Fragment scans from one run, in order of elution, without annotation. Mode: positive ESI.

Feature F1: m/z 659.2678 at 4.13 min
idx	mz	intensity
1	611.3499	424
2	610.9794	411
3	599.3502	643
4	538.4295	396
5	530.2915	380
6	526.3440	331
7	519.2645	410
8	410.1615	326
9	404.2258	364
10	335.2572	322
11	262.9834	337
12	257.7760	351
13	228.7605	447
14	216.9491	343
15	198.0749	351
16	177.1002	964
17	145.1649	731
18	99.8518	438
19	73.0690	1000

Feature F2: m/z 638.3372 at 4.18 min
idx	mz	intensity
1	623.0093	38
2	621.4207	50
3	621.3150	389
4	565.2463	265
5	510.1983	81
6	509.1874	1000
7	508.4732	32
8	453.1274	186
9	335.1835	156
10	281.1292	46
11	279.1118	277
12	271.2081	127
13	243.1669	38
14	241.2159	39
15	241.1805	58
16	114.8710	36
17	89.0566	40

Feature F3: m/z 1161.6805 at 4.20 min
idx	mz	intensity
1	1161.6670	1000
2	1108.8945	12
3	1032.5332	26
4	1010.3032	12
5	976.5299	43
6	944.4815	59
7	920.4476	25
8	920.1929	13
9	919.4311	20
10	901.3493	12
11	832.3550	13
12	799.3410	35
13	792.7347	14
14	788.9422	18
15	776.3233	12
16	737.5024	12
17	703.5361	14
18	675.3120	13
19	655.1424	12
20	465.8102	12
21	393.2845	45
22	338.3672	14
23	336.9296	22
24	327.8934	15
25	313.9508	13
26	295.0584	20
27	145.1652	12
28	93.9099	13

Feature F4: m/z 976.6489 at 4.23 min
idx	mz	intensity
1	976.6514	1000
2	885.5432	37
3	791.4316	117
4	774.7433	48
5	735.4518	34
6	735.3748	139
7	731.4297	35
8	692.6742	37
9	679.7382	44
10	679.4578	68
11	679.3167	734
12	675.3374	45
13	643.2995	66
14	625.3672	104
15	624.2406	56
16	623.6653	33
17	623.2415	838
18	619.3028	43
19	569.3147	122
20	563.2258	52
21	537.7310	59
22	513.2388	132
23	457.1834	455
24	414.8427	54
25	309.1337	39
26	260.2251	54
27	260.1776	97
28	259.1701	102

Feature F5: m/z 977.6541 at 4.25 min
idx	mz	intensity
1	977.6582	669
2	920.7365	129
3	904.9386	122
4	870.2712	126
5	799.5128	127
6	791.4873	130
7	791.4302	271
8	736.4064	111
9	720.7468	157
10	680.3134	127
11	679.2906	134
12	642.3859	108
13	624.4848	116
14	624.2486	1000
15	623.2424	508
16	619.2850	151
17	513.2308	225
18	466.4382	107
19	458.1882	224
20	457.1830	951
21	435.4516	136
22	321.2707	151
23	319.9848	193
24	268.2558	112
25	115.9952	156
26	57.0346	113
27	52.9375	128
28	47.9825	179

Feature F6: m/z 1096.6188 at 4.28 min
idx	mz	intensity
1	1096.6189	1000
2	1088.8298	48
3	1030.7546	34
4	1018.1187	32
5	927.0176	28
6	833.7371	70
7	809.0264	18
8	799.1313	20
9	763.7987	20
10	761.0864	20
11	645.8960	19
12	595.3068	21
13	586.8578	20
14	581.0831	23
15	550.2109	21
16	542.7314	24
17	531.4045	49
18	494.7431	20
19	472.0870	20
20	457.4596	19
21	431.9419	20
22	385.6898	38
23	280.7702	20
24	270.7174	21
25	263.0407	26
26	190.9181	24
27	80.9483	25
28	54.0677	19

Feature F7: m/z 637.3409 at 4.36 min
idx	mz	intensity
1	637.3398	1000
2	621.3087	114
3	605.2966	49
4	565.2432	79
5	509.1875	172
6	453.1082	46
7	441.0317	52
8	432.2079	45
9	431.1721	549
10	385.2043	108
11	375.1050	62
12	367.2773	45
13	367.2128	158
14	353.1865	256
15	335.1710	78
16	311.1468	103
17	297.1196	54
18	281.1193	52
19	279.1167	78
20	271.2036	114
21	267.1536	86
22	255.0813	72
23	241.0546	129
24	229.0958	192
25	223.0424	48
26	173.0333	140
27	125.1321	134
28	83.0494	341

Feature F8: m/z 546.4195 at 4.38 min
idx	mz	intensity
1	528.4709	37
2	511.3556	42
3	500.4076	45
4	492.4706	40
5	479.3631	75
6	469.3668	87
7	395.3892	37
8	395.3312	226
9	381.2995	235
10	265.2561	49
11	247.1353	147
12	187.1172	585
13	173.0983	1000
14	145.0674	479
15	132.0822	41
16	131.0863	221
17	131.0493	31
18	105.0339	35
19	103.0193	55
20	95.1057	42
21	95.0852	85
22	75.0285	33
23	61.0090	38

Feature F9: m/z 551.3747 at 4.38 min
idx	mz	intensity
1	551.3730	1000
2	491.4004	10
3	491.3505	23
4	479.1488	9
5	469.3783	21
6	455.2854	9
7	411.1934	13
8	411.1173	19
9	360.1024	8
10	359.3948	8
11	305.2776	12
12	305.2396	12
13	269.1185	27
14	265.2596	15
15	247.1277	14
16	187.1947	8
17	187.1156	139
18	158.9910	10
19	153.0720	21
20	145.0672	69
21	137.1284	16
22	134.0882	15
23	131.0885	128
24	105.0355	32
25	104.0829	8
26	103.0511	26
27	103.0278	8
28	98.1040	9

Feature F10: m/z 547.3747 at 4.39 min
idx	mz	intensity
1	512.3715	64
2	480.3702	66
3	479.3643	1000
4	433.3878	82
5	396.3470	62
6	382.3032	86
7	382.0713	54
8	303.2263	143
9	247.1753	66
10	247.1358	271
11	244.1149	85
12	188.1151	193
13	187.1122	240
14	174.1416	79
15	174.0993	493
16	173.1004	506
17	164.8376	58
18	145.0666	234
19	133.8497	102
20	132.0910	190
21	131.0834	223
22	122.0953	142
23	104.0661	108
24	103.0612	52
25	93.0652	101
26	90.9735	138
27	88.0443	77
28	77.0102	69

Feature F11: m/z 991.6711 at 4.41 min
idx	mz	intensity
1	991.6683	1000
2	806.4562	91
3	805.4247	29
4	750.3918	166
5	749.3873	134
6	732.4255	30
7	731.3954	66
8	695.4510	58
9	694.3268	355
10	693.3262	327
11	676.3626	30
12	640.4008	31
13	639.4019	106
14	638.2640	339
15	637.2620	653
16	619.2974	53
17	584.3333	205
18	583.3300	215
19	564.2350	51
20	563.2297	122
21	528.2598	133
22	527.3480	29
23	527.2636	196
24	472.2049	233
25	471.2050	412
26	415.1566	46
27	323.1393	34
28	259.1674	61

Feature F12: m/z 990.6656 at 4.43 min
idx	mz	intensity
1	990.6657	1000
2	912.8223	16
3	805.4469	67
4	750.4186	16
5	750.3621	16
6	749.3915	238
7	695.5261	14
8	693.3282	274
9	676.2975	18
10	658.6812	16
11	639.4485	16
12	639.3859	52
13	638.3354	23
14	638.2490	58
15	637.4282	25
16	637.2667	417
17	583.3256	102
18	563.2198	53
19	529.4887	15
20	527.3704	19
21	527.2718	114
22	471.1987	335
23	460.0563	13
24	311.8676	37
25	260.1860	13
26	163.1082	16

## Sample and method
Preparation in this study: Urine frozen at -80 C; analysed by Q-TOF LC-MS/MS in positive mode; pooled group samples injected at two volumes.
Method: Q-TOF LC-MS/MS positive mode
Run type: pooled QC
Dataset: Metabolomics Workbench ST000329 - GNPS - Minimal change disease and focal segmental sclerosis in urine
Tags: Metabolomics Workbench, ST000329, Metabolomics
